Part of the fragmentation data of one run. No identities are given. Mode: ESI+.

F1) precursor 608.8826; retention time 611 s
|m/e|Abund|
|:---|:---|
|566.318|13|
|378.907|16|
|364.365|13|
|351.250|13|
|336.928|52|
|329.877|13|
|270.984|14|
|268.951|13|
|267.975|13|
|267.047|12|
|237.133|12|
|226.952|45|
|218.109|12|
|200.951|100|
|197.981|15|
|174.946|12|
|158.961|16|
|129.989|13|

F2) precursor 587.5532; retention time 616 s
|m/e|Abund|
|:---|:---|
|587.554|100|
|567.429|10|
|549.268|7|
|522.411|10|
|353.265|13|
|337.180|8|
|336.923|12|
|323.121|7|
|294.953|8|
|265.961|9|
|257.163|8|
|247.972|8|
|244.972|7|
|226.947|15|
|200.958|8|
|149.098|8|
|140.921|9|
|135.005|7|

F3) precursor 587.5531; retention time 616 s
|m/e|Abund|
|:---|:---|
|587.549|100|
|585.357|9|
|547.465|10|
|533.460|10|
|480.568|9|
|452.233|10|
|434.889|8|
|427.187|9|
|423.317|9|
|404.911|10|
|386.307|10|
|319.130|9|
|289.249|9|
|270.968|8|
|267.973|11|
|227.957|8|
|226.951|24|
|157.100|8|

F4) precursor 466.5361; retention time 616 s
|m/e|Abund|
|:---|:---|
|466.536|100|
|423.329|12|
|385.189|10|
|309.169|9|
|298.904|8|
|263.072|9|
|253.113|8|
|232.914|11|
|228.946|7|
|226.951|17|
|201.026|9|
|197.968|8|
|195.091|9|
|182.094|10|
|181.121|7|
|181.083|9|
|158.965|8|
|129.989|8|

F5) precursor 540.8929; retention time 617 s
|m/e|Abund|
|:---|:---|
|539.377|22|
|539.277|12|
|538.585|22|
|521.612|13|
|520.540|13|
|407.285|13|
|404.314|13|
|391.004|12|
|337.213|12|
|310.935|14|
|286.251|15|
|253.268|13|
|232.095|13|
|226.949|26|
|205.201|14|
|201.961|12|
|200.952|100|
|133.107|15|

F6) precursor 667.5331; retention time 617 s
|m/e|Abund|
|:---|:---|
|667.527|100|
|664.505|15|
|625.516|20|
|516.814|17|
|466.256|18|
|430.910|42|
|423.320|26|
|383.243|28|
|362.931|40|
|311.289|18|
|257.927|20|
|227.953|15|
|227.104|15|
|226.950|69|
|215.181|19|
|200.954|25|
|158.963|26|
|155.066|18|

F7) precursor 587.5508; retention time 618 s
|m/e|Abund|
|:---|:---|
|587.550|100|
|585.284|8|
|584.452|6|
|584.365|7|
|556.639|7|
|521.484|6|
|510.297|6|
|481.553|8|
|458.783|6|
|385.296|10|
|336.931|13|
|314.130|7|
|226.951|17|
|212.120|7|
|201.952|7|
|200.952|10|
|175.100|7|
|158.962|15|

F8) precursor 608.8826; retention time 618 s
|m/e|Abund|
|:---|:---|
|494.566|11|
|430.910|10|
|404.907|10|
|404.839|10|
|336.931|30|
|306.163|10|
|303.203|10|
|294.929|10|
|270.981|15|
|265.959|15|
|228.149|11|
|226.950|29|
|200.951|100|
|197.976|12|
|173.078|11|
|160.975|10|
|158.035|10|
|129.985|11|

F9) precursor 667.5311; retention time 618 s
|m/e|Abund|
|:---|:---|
|667.529|100|
|665.533|8|
|599.545|8|
|567.823|8|
|529.093|10|
|494.565|9|
|430.175|8|
|397.095|7|
|342.209|7|
|327.231|7|
|281.146|8|
|226.948|43|
|192.142|9|
|178.131|10|
|158.963|18|
|151.131|8|
|150.128|7|
|145.960|7|

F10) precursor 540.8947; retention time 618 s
|m/e|Abund|
|:---|:---|
|539.381|20|
|539.290|18|
|538.588|37|
|520.585|18|
|305.230|19|
|296.291|18|
|268.253|18|
|264.269|24|
|230.219|19|
|226.950|32|
|217.153|20|
|214.093|19|
|200.953|100|
|175.949|18|
|159.959|16|
|129.986|22|
|108.948|21|
|105.070|18|

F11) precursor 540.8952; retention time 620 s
|m/e|Abund|
|:---|:---|
|539.370|20|
|538.597|33|
|538.519|17|
|374.927|17|
|336.926|19|
|293.209|22|
|279.008|18|
|268.941|29|
|266.278|17|
|226.955|27|
|200.952|100|
|183.111|17|
|175.150|19|
|158.961|55|
|139.111|19|
|129.988|27|
|123.118|20|
|107.966|25|

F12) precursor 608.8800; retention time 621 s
|m/e|Abund|
|:---|:---|
|591.345|8|
|490.216|10|
|479.288|8|
|404.912|9|
|363.932|10|
|336.923|22|
|330.224|12|
|294.939|9|
|288.291|8|
|267.063|9|
|265.962|14|
|226.948|21|
|200.951|100|
|174.946|9|
|164.923|9|
|132.989|8|
|129.986|10|
|100.079|11|

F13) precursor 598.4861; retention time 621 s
|m/e|Abund|
|:---|:---|
|598.485|53|
|595.553|14|
|470.358|17|
|423.311|17|
|407.235|17|
|395.216|15|
|389.159|17|
|362.929|22|
|326.898|22|
|294.934|14|
|258.924|16|
|227.950|23|
|226.949|100|
|200.950|27|
|159.959|15|
|158.963|38|
|130.980|16|
|122.922|15|

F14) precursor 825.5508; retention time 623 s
|m/e|Abund|
|:---|:---|
|825.545|100|
|765.511|16|
|755.582|13|
|702.885|13|
|688.413|14|
|556.422|17|
|498.912|14|
|494.556|12|
|486.909|12|
|463.299|13|
|453.316|14|
|406.940|17|
|362.992|12|
|347.004|16|
|265.963|14|
|226.946|29|
|184.074|16|
|158.961|16|

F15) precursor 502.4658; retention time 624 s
|m/e|Abund|
|:---|:---|
|502.462|45|
|475.474|32|
|474.477|27|
|456.467|30|
|340.318|32|
|337.320|27|
|310.305|21|
|299.315|25|
|298.305|100|
|268.293|19|
|229.047|20|
|220.177|20|
|189.164|26|
|175.143|25|
|120.091|22|
|107.085|21|
|106.075|21|
|99.044|22|

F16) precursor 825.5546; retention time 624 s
|m/e|Abund|
|:---|:---|
|825.553|100|
|822.765|19|
|743.760|17|
|676.892|15|
|614.836|18|
|551.178|19|
|472.913|16|
|447.902|19|
|446.879|17|
|430.917|16|
|420.885|49|
|294.937|15|
|242.919|17|
|226.947|57|
|188.970|15|
|176.970|17|
|158.965|29|
|129.990|18|

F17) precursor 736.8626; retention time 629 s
|m/e|Abund|
|:---|:---|
|733.522|15|
|702.874|25|
|668.516|24|
|668.310|15|
|667.526|27|
|666.973|13|
|635.862|15|
|601.487|14|
|600.868|15|
|600.497|19|
|567.903|16|
|514.890|13|
|500.905|14|
|430.911|34|
|394.887|15|
|362.916|14|
|330.987|14|
|226.949|100|

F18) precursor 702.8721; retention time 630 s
|m/e|Abund|
|:---|:---|
|659.433|3|
|648.592|4|
|633.503|3|
|566.819|4|
|498.904|4|
|430.909|13|
|363.775|4|
|362.923|28|
|294.940|13|
|227.949|6|
|226.949|100|
|158.963|7|

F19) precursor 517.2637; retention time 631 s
|m/e|Abund|
|:---|:---|
|517.259|100|
|515.348|6|
|515.248|8|
|514.532|5|
|498.293|6|
|488.255|10|
|488.237|5|
|471.355|6|
|381.283|6|
|366.841|5|
|243.940|5|
|230.976|5|
|226.951|12|
|202.163|6|
|200.948|6|
|181.103|6|
|175.955|5|
|137.852|7|

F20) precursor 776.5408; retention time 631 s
|m/e|Abund|
|:---|:---|
|776.542|100|
|774.493|11|
|614.575|11|
|577.908|12|
|499.320|11|
|497.308|18|
|494.567|12|
|430.906|19|
|421.899|10|
|413.285|11|
|362.916|13|
|265.958|11|
|249.160|11|
|242.922|11|
|226.950|27|
|200.945|10|
|158.965|10|
|142.936|10|

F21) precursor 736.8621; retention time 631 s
|m/e|Abund|
|:---|:---|
|734.592|20|
|733.547|23|
|702.867|14|
|668.519|14|
|667.535|15|
|622.514|15|
|498.895|38|
|495.562|22|
|494.557|43|
|430.911|36|
|396.906|15|
|362.924|20|
|336.929|14|
|295.941|15|
|258.161|15|
|226.949|100|
|226.251|16|
|158.963|15|

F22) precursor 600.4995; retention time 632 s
|m/e|Abund|
|:---|:---|
|600.492|100|
|598.575|18|
|597.395|13|
|531.435|12|
|461.258|16|
|391.129|15|
|369.295|12|
|366.192|16|
|363.284|13|
|362.958|15|
|362.929|22|
|292.909|15|
|259.120|15|
|257.141|12|
|234.094|15|
|226.951|80|
|158.964|33|
|90.983|18|

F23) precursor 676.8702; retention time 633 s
|m/e|Abund|
|:---|:---|
|634.464|15|
|612.692|16|
|612.491|26|
|582.948|13|
|553.396|14|
|502.871|15|
|472.901|19|
|404.918|69|
|401.934|44|
|377.167|14|
|338.964|14|
|336.922|100|
|335.178|15|
|270.977|15|
|266.968|15|
|265.952|14|
|226.949|38|
|200.949|39|

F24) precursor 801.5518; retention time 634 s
|m/e|Abund|
|:---|:---|
|801.548|51|
|799.545|20|
|799.480|20|
|744.831|15|
|735.289|16|
|734.678|17|
|731.561|15|
|634.896|20|
|577.550|17|
|430.957|21|
|430.908|28|
|396.915|15|
|391.905|17|
|362.926|36|
|336.936|17|
|294.945|16|
|226.950|100|
|158.961|17|

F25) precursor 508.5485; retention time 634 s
|m/e|Abund|
|:---|:---|
|508.544|100|
|506.599|7|
|506.331|6|
|477.402|7|
|447.229|7|
|438.340|7|
|437.324|13|
|378.913|7|
|371.174|8|
|284.286|8|
|256.266|12|
|243.938|7|
|226.945|13|
|218.921|8|
|193.116|7|
|184.883|7|
|173.129|8|
|158.965|14|

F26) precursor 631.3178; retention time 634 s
|m/e|Abund|
|:---|:---|
|631.310|87|
|521.182|9|
|519.183|34|
|396.228|26|
|367.190|13|
|339.155|15|
|337.214|13|
|285.111|23|
|284.103|13|
|243.103|8|
|241.119|16|
|240.112|65|
|226.950|58|
|225.091|69|
|195.133|12|
|194.126|100|
|179.102|22|
|158.962|11|

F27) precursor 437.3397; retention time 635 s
|m/e|Abund|
|:---|:---|
|437.337|100|
|435.243|13|
|377.159|8|
|375.179|11|
|371.154|8|
|357.144|11|
|321.190|11|
|315.144|8|
|303.156|10|
|280.234|8|
|261.176|12|
|252.874|8|
|235.089|13|
|204.180|11|
|184.883|13|
|172.041|12|
|150.132|13|
|116.991|12|

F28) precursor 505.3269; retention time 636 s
|m/e|Abund|
|:---|:---|
|503.413|5|
|503.310|5|
|484.458|5|
|439.347|13|
|439.112|6|
|438.340|35|
|437.432|7|
|437.338|100|
|334.314|6|
|330.891|6|
|282.095|7|
|281.206|7|
|241.119|6|
|205.076|5|
|191.186|5|
|173.127|6|
|142.937|5|
|107.087|5|

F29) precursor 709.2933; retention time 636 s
|m/e|Abund|
|:---|:---|
|707.564|20|
|643.523|16|
|616.580|12|
|574.316|16|
|573.311|20|
|547.503|13|
|507.352|13|
|505.322|35|
|438.338|27|
|437.338|100|
|430.900|15|
|342.191|15|
|304.977|13|
|264.929|12|
|226.952|30|
|158.964|23|
|150.128|14|
|123.039|14|

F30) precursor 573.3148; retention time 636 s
|m/e|Abund|
|:---|:---|
|571.439|12|
|570.492|37|
|570.445|10|
|531.532|14|
|530.529|35|
|439.350|10|
|438.343|24|
|437.339|100|
|370.199|11|
|365.192|10|
|275.162|10|
|244.021|9|
|239.090|9|
|226.969|9|
|200.950|10|
|150.997|11|
|128.959|10|
|109.096|9|

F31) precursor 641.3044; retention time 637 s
|m/e|Abund|
|:---|:---|
|638.547|12|
|573.311|14|
|570.492|11|
|505.327|14|
|482.528|12|
|441.217|10|
|438.340|52|
|437.335|100|
|427.199|40|
|381.383|11|
|339.233|13|
|319.162|10|
|298.920|12|
|283.256|12|
|279.104|13|
|226.946|16|
|195.136|11|
|149.132|10|

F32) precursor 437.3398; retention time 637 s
|m/e|Abund|
|:---|:---|
|437.337|100|
|435.222|10|
|400.661|5|
|367.259|6|
|361.152|5|
|313.206|6|
|285.262|5|
|222.191|6|
|209.076|6|
|207.961|5|
|172.045|6|
|145.050|6|
|136.113|5|
|134.894|5|
|132.985|5|
|122.109|6|
|116.991|9|
|95.087|7|

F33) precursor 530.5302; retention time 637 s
|m/e|Abund|
|:---|:---|
|530.527|100|
|528.418|11|
|473.330|9|
|463.350|15|
|395.297|11|
|393.206|11|
|346.148|10|
|325.149|11|
|243.026|10|
|226.949|16|
|225.813|9|
|218.916|9|
|217.094|9|
|216.915|9|
|198.971|13|
|173.077|9|
|158.961|13|
|123.045|10|

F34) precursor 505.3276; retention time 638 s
|m/e|Abund|
|:---|:---|
|503.380|8|
|459.285|9|
|447.383|7|
|443.258|8|
|439.345|12|
|438.342|41|
|437.338|100|
|437.237|10|
|419.093|9|
|368.190|7|
|349.280|8|
|322.334|7|
|319.213|7|
|303.224|7|
|299.076|9|
|270.159|7|
|226.950|7|
|179.099|7|

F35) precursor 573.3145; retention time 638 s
|m/e|Abund|
|:---|:---|
|571.493|11|
|571.419|13|
|530.527|10|
|438.339|23|
|437.340|100|
|370.665|12|
|339.127|12|
|337.268|18|
|325.016|10|
|304.990|9|
|275.151|10|
|257.160|11|
|255.204|10|
|255.140|11|
|226.948|17|
|209.131|10|
|197.973|10|
|179.069|10|

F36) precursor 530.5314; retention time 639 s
|m/e|Abund|
|:---|:---|
|512.441|27|
|483.466|19|
|482.379|29|
|465.356|26|
|464.350|27|
|463.352|88|
|463.255|26|
|394.307|25|
|342.263|22|
|339.173|23|
|329.248|25|
|311.141|26|
|294.939|26|
|226.951|95|
|200.955|22|
|158.961|100|
|140.140|26|
|90.977|46|

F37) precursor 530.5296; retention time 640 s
|m/e|Abund|
|:---|:---|
|513.414|24|
|504.479|24|
|465.441|23|
|416.281|25|
|397.278|24|
|392.311|23|
|284.944|22|
|273.241|33|
|262.185|31|
|257.191|37|
|227.127|26|
|226.986|100|
|217.193|26|
|217.158|26|
|200.989|25|
|193.114|25|
|158.990|62|
|107.988|24|

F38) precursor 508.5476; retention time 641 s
|m/e|Abund|
|:---|:---|
|506.483|59|
|506.425|63|
|506.340|65|
|441.371|68|
|437.416|76|
|437.291|56|
|334.232|68|
|256.298|57|
|245.117|69|
|243.981|80|
|240.005|87|
|226.975|69|
|174.977|81|
|160.869|81|
|158.988|100|
|140.160|83|
|136.127|65|
|97.118|63|

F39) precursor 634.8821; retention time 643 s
|m/e|Abund|
|:---|:---|
|568.653|4|
|559.665|3|
|432.041|4|
|431.033|7|
|407.361|3|
|363.068|3|
|363.023|8|
|337.218|3|
|336.269|3|
|295.013|13|
|289.235|3|
|236.256|3|
|228.010|5|
|227.063|4|
|227.011|100|
|160.008|4|
|159.005|26|
|91.002|4|

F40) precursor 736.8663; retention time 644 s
|m/e|Abund|
|:---|:---|
|734.733|26|
|707.525|20|
|635.044|20|
|531.021|16|
|499.043|37|
|467.924|21|
|431.035|51|
|423.010|21|
|375.320|22|
|363.025|59|
|329.322|17|
|259.118|22|
|237.172|20|
|231.184|17|
|227.009|100|
|226.909|16|
|150.170|16|
|139.185|23|

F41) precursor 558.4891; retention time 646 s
|m/e|Abund|
|:---|:---|
|558.486|100|
|555.371|9|
|500.390|6|
|441.328|7|
|434.884|6|
|390.928|8|
|341.303|9|
|298.931|6|
|286.904|7|
|264.203|6|
|257.150|8|
|226.946|26|
|216.922|12|
|210.110|6|
|200.862|7|
|158.963|15|
|140.959|6|
|129.991|8|

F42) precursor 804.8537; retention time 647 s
|m/e|Abund|
|:---|:---|
|802.549|22|
|801.545|43|
|671.612|24|
|636.884|22|
|634.887|27|
|566.906|29|
|562.881|23|
|559.501|21|
|528.789|21|
|498.901|30|
|447.912|21|
|437.186|20|
|430.921|40|
|399.235|24|
|362.929|74|
|226.949|100|
|158.958|20|
|135.939|24|

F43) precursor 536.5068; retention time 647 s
|m/e|Abund|
|:---|:---|
|516.265|13|
|317.219|13|
|280.264|26|
|265.964|38|
|265.190|15|
|263.253|41|
|262.252|100|
|257.265|13|
|250.251|16|
|249.155|13|
|246.229|16|
|195.115|14|
|160.113|13|
|158.961|27|
|133.102|14|
|129.987|40|
|123.117|16|
|120.095|13|

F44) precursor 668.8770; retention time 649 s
|m/e|Abund|
|:---|:---|
|648.365|15|
|566.892|22|
|530.501|15|
|498.909|39|
|486.951|17|
|465.329|15|
|430.908|37|
|425.135|15|
|394.904|17|
|394.864|14|
|362.919|32|
|311.931|14|
|294.943|30|
|243.935|15|
|227.955|25|
|226.948|100|
|164.142|14|
|158.966|18|

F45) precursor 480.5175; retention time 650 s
|m/e|Abund|
|:---|:---|
|449.178|59|
|438.486|70|
|425.268|77|
|369.077|59|
|368.248|61|
|359.222|80|
|326.015|70|
|298.908|66|
|285.283|54|
|271.897|64|
|270.311|64|
|257.256|59|
|256.259|100|
|230.050|79|
|228.231|99|
|197.974|79|
|173.081|71|
|116.107|66|

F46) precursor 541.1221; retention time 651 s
|m/e|Abund|
|:---|:---|
|541.120|100|
|539.596|21|
|538.600|18|
|520.583|10|
|503.520|11|
|502.492|44|
|473.437|14|
|390.310|14|
|345.133|11|
|334.320|12|
|282.318|14|
|271.971|12|
|265.957|11|
|226.951|46|
|200.950|64|
|158.959|18|
|147.005|10|
|123.118|13|

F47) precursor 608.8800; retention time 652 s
|m/e|Abund|
|:---|:---|
|539.423|14|
|508.283|16|
|491.406|13|
|403.013|12|
|378.309|13|
|362.925|16|
|336.922|23|
|295.962|13|
|266.962|17|
|265.963|35|
|226.948|48|
|202.949|18|
|200.950|100|
|192.136|16|
|159.119|15|
|158.966|32|
|137.108|16|
|129.064|13|

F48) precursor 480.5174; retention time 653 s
|m/e|Abund|
|:---|:---|
|480.514|100|
|478.445|4|
|478.394|4|
|438.220|4|
|346.349|4|
|340.367|5|
|338.343|6|
|314.193|4|
|257.260|6|
|256.309|5|
|243.244|4|
|230.140|4|
|229.234|4|
|228.230|5|
|226.951|5|
|195.100|5|
|187.901|4|
|130.966|4|

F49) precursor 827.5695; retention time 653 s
|m/e|Abund|
|:---|:---|
|827.574|100|
|758.542|18|
|703.875|21|
|559.367|17|
|556.866|17|
|545.302|20|
|540.897|32|
|488.871|22|
|485.918|30|
|422.880|21|
|420.896|18|
|362.934|27|
|352.901|27|
|336.930|25|
|294.948|23|
|235.100|17|
|226.952|65|
|200.972|17|

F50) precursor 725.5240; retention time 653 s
|m/e|Abund|
|:---|:---|
|725.520|100|
|686.438|27|
|685.437|21|
|682.471|26|
|660.435|17|
|660.369|20|
|655.422|19|
|608.870|19|
|591.508|26|
|591.490|20|
|498.315|20|
|469.278|18|
|430.919|38|
|404.931|21|
|401.937|22|
|388.866|19|
|226.951|61|
|158.962|28|

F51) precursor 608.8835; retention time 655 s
|m/e|Abund|
|:---|:---|
|576.896|16|
|572.464|17|
|559.387|18|
|471.326|16|
|465.300|21|
|405.943|15|
|405.911|15|
|404.912|54|
|401.925|19|
|379.925|16|
|336.927|100|
|282.953|14|
|268.933|15|
|265.959|55|
|262.146|20|
|226.950|44|
|200.952|85|
|158.962|15|

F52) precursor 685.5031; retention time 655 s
|m/e|Abund|
|:---|:---|
|683.517|21|
|682.348|17|
|651.862|16|
|619.522|16|
|618.519|31|
|617.508|100|
|616.565|29|
|614.512|19|
|584.536|16|
|430.902|16|
|361.274|31|
|343.228|16|
|319.228|19|
|265.961|17|
|226.949|28|
|200.954|18|
|177.090|16|
|144.002|15|

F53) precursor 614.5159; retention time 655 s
|m/e|Abund|
|:---|:---|
|614.511|100|
|612.486|13|
|611.495|16|
|573.311|13|
|573.092|18|
|544.324|18|
|530.873|14|
|479.318|19|
|432.285|14|
|339.279|16|
|242.942|13|
|230.928|18|
|217.111|15|
|193.124|13|
|178.114|13|
|142.162|13|
|141.058|12|
|136.111|22|

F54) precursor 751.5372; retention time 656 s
|m/e|Abund|
|:---|:---|
|751.531|100|
|749.487|7|
|711.359|10|
|684.535|7|
|618.617|7|
|617.510|24|
|616.561|7|
|614.505|7|
|502.358|7|
|499.240|8|
|469.291|7|
|430.909|10|
|345.243|7|
|336.929|8|
|327.898|7|
|226.948|7|
|197.980|7|
|158.958|10|

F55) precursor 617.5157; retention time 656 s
|m/e|Abund|
|:---|:---|
|617.511|100|
|615.591|24|
|615.523|26|
|614.499|38|
|561.322|17|
|439.334|17|
|357.242|18|
|306.241|23|
|294.933|17|
|280.254|17|
|230.921|22|
|226.948|74|
|151.131|17|
|147.118|17|
|137.114|20|
|136.110|32|
|129.987|18|
|112.970|18|

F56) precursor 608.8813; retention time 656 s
|m/e|Abund|
|:---|:---|
|605.374|17|
|583.890|14|
|472.910|25|
|471.260|16|
|447.901|15|
|404.956|16|
|404.920|33|
|402.947|15|
|338.934|14|
|338.323|18|
|336.927|100|
|270.980|14|
|265.961|71|
|226.949|74|
|216.920|15|
|201.957|14|
|200.952|60|
|129.048|17|

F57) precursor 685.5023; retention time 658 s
|m/e|Abund|
|:---|:---|
|683.637|16|
|683.553|17|
|618.514|68|
|617.517|100|
|616.546|18|
|573.490|12|
|482.532|12|
|437.059|12|
|356.865|12|
|344.138|13|
|313.267|13|
|294.941|13|
|279.015|13|
|258.910|12|
|226.950|26|
|158.962|17|
|106.952|12|
|90.978|12|

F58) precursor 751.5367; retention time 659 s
|m/e|Abund|
|:---|:---|
|710.368|35|
|680.545|23|
|619.497|22|
|618.522|30|
|617.510|100|
|614.520|30|
|497.298|36|
|496.560|23|
|496.285|23|
|495.285|34|
|478.379|24|
|465.215|24|
|420.867|27|
|338.006|29|
|266.967|22|
|249.152|25|
|237.131|21|
|226.945|65|

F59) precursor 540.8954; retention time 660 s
|m/e|Abund|
|:---|:---|
|538.592|43|
|332.239|15|
|283.283|16|
|282.309|12|
|265.963|39|
|244.973|13|
|243.934|13|
|227.948|16|
|226.961|12|
|224.169|15|
|200.951|100|
|200.079|13|
|199.140|15|
|197.972|13|
|189.161|13|
|159.113|16|
|143.085|14|
|129.982|28|

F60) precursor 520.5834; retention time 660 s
|m/e|Abund|
|:---|:---|
|520.577|100|
|518.490|11|
|517.356|11|
|455.301|13|
|453.236|9|
|386.995|10|
|386.178|9|
|366.889|11|
|351.172|10|
|226.981|13|
|226.950|26|
|200.964|14|
|200.942|15|
|200.860|13|
|197.971|10|
|179.099|12|
|134.997|11|
|129.983|22|

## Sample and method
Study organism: Scleractinia
Acquired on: maXis
Preparation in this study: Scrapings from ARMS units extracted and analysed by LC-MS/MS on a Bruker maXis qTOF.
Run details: method: maXis qTOF LC-MS; material: ARMS unit scrapings; setting: coral reef with pH gradient, Papua New Guinea
Dataset: Papua New Guinea pH gradient ARMS
Tags: marine, coral, ARMS
MassIVE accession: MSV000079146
